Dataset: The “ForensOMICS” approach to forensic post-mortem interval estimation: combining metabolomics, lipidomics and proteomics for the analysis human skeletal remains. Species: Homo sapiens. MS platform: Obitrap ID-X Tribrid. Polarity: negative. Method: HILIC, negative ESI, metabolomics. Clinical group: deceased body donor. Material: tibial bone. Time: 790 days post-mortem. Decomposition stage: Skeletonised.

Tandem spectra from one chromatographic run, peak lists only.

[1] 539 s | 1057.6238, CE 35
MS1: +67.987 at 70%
strong (>30%): 113.113 118.044 139.024 167.114 281.929 286.757 358.725 392.426 394.096 506.250 509.402 628.666 647.480

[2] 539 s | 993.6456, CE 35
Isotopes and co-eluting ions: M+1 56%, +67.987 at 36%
strong (>30%): 112.985 797.652
medium (5-30%): 103.926 114.153 118.082 127.070 180.972 219.910 222.939 235.914 339.143 367.772 383.211 537.615 537.976 595.709

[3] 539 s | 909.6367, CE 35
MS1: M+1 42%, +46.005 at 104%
strong (>30%): 96.960 97.012 108.026 111.908 120.062 164.117 177.817 299.256 305.139 577.601 626.084 627.219 631.461 760.604 795.563 863.769

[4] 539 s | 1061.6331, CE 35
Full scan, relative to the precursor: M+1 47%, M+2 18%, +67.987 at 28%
strong (>30%): 112.985 248.959 774.711
medium (5-30%): 118.862 131.989 247.300 291.860 352.194 859.032 1041.027

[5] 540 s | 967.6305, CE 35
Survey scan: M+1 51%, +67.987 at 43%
strong (>30%): 112.985 424.727 771.636 947.868
medium (5-30%): 124.882 141.058 148.863 180.971 582.230 680.060

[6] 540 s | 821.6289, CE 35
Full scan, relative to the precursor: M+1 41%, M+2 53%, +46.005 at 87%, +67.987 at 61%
strong (>30%): 771.636
medium (5-30%): 168.042 426.078 799.262
weak (<5%): 121.117 123.064 144.154

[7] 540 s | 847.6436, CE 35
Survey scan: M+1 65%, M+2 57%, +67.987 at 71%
strong (>30%): 797.651
medium (5-30%): 168.042
weak (<5%): 155.090 669.563

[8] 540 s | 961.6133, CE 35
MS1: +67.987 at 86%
strong (>30%): 146.960 174.955
medium (5-30%): 124.001 177.179 178.115 186.782 187.828 339.156 358.850 533.870 605.807 781.503 936.898

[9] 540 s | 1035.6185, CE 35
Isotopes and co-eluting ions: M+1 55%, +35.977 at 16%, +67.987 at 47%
strong (>30%): 112.985 225.206 248.960 368.445 378.940 389.007 397.998 868.928
medium (5-30%): 114.079 198.134 306.076

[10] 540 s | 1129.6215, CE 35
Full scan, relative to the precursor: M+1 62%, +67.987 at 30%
strong (>30%): 112.985 117.922 145.849 157.803 501.169 684.085 703.292 706.245 1047.532

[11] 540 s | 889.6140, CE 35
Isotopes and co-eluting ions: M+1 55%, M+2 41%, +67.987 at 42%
strong (>30%): 102.956 107.861 247.241 283.000 289.820 326.081 329.235

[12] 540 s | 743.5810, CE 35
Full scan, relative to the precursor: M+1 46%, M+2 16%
strong (>30%): 211.081 214.072 217.002 326.249 353.137 406.083 533.011 697.380 720.234
medium (5-30%): 84.978 107.079

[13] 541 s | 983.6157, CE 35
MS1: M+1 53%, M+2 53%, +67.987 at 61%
strong (>30%): 123.162 140.044 158.056 200.041 212.941 229.174 255.939 261.902 492.188 586.796 607.855 797.649 834.949

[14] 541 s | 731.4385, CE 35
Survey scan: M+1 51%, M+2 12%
strong (>30%): 462.288 463.291 553.340 595.388 685.438
medium (5-30%): 336.238 376.243 552.340 594.386
weak (<5%): 109.095 334.954

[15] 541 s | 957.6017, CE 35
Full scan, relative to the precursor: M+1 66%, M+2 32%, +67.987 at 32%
strong (>30%): 102.956 182.197 221.815 231.015 242.806 248.992 290.906 323.114 342.080 491.854 683.109 771.634 779.539 911.644
medium (5-30%): 98.063 116.008 132.103

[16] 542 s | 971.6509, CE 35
strong (>30%): 98.067 108.088 112.985 128.101 131.072 187.787 242.259 242.273 325.217 455.654 493.765 904.095

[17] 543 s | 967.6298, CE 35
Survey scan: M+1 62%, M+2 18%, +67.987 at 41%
strong (>30%): 112.985 771.635
medium (5-30%): 108.982 122.873 132.084 168.042 214.874 241.177 282.234 387.871 510.998 637.373 673.151 941.830

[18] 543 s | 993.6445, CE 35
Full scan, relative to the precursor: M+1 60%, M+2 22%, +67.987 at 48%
strong (>30%): 112.985 395.961 797.655 947.568
medium (5-30%): 126.150

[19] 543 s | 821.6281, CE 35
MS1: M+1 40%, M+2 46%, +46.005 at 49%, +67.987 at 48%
strong (>30%): 771.636
medium (5-30%): 168.042
weak (<5%): 118.081 177.852 245.135 287.968 335.707 445.798 469.233 483.704 514.770 593.949 632.629 770.548

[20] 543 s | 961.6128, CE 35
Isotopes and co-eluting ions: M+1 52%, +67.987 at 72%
strong (>30%): 146.960 174.955
medium (5-30%): 199.071 276.001 343.144 493.717 773.988 786.534

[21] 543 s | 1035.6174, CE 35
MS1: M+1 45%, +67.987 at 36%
strong (>30%): 112.985 131.862 163.200 322.696 516.721 566.085 779.069 869.464
medium (5-30%): 106.886 116.092 140.032

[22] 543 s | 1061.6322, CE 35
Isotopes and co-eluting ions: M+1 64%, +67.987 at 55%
strong (>30%): 112.985 134.035 140.991 146.920 207.885 225.128 241.964 606.159 915.104

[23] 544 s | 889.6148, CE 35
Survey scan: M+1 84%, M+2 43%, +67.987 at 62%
strong (>30%): 98.095 98.099 99.074 100.071 102.956 134.033 259.145 298.255 304.779 315.738 316.842

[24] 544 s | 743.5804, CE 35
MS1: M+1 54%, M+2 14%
strong (>30%): 140.011 697.379 697.615
medium (5-30%): 94.031 100.986 125.984 180.854 268.206 514.311 657.165 696.440

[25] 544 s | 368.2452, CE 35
strong (>30%): 324.092
medium (5-30%): 72.908 77.929 80.936 85.894 136.169 199.045 224.077 226.056 252.127 268.066 296.098 363.302

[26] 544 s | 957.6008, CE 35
strong (>30%): 350.026 397.305 545.789 559.006 599.737 635.809 642.884 728.957 798.478 876.998 911.643
medium (5-30%): 102.956

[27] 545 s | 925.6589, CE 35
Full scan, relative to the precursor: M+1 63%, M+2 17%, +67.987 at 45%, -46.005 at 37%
strong (>30%): 112.985 797.650
medium (5-30%): 109.139 228.909 506.484

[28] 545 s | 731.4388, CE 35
strong (>30%): 463.290 553.341 595.387 685.438 685.620
medium (5-30%): 118.051 130.051 374.292 375.239 375.296 462.289 548.523 552.337 555.316 594.386
weak (<5%): 176.080 376.240 583.516

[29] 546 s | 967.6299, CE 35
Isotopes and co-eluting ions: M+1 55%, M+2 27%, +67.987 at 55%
strong (>30%): 99.923 112.985 113.902 131.931 197.825 203.048 209.756 298.828 453.837 681.044 771.636 782.148

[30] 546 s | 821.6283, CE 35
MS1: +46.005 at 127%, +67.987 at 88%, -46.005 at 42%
strong (>30%): 771.634
medium (5-30%): 95.087 115.157 121.831 130.907 146.907 168.042 182.062 195.958 209.142 568.485 581.838 738.640
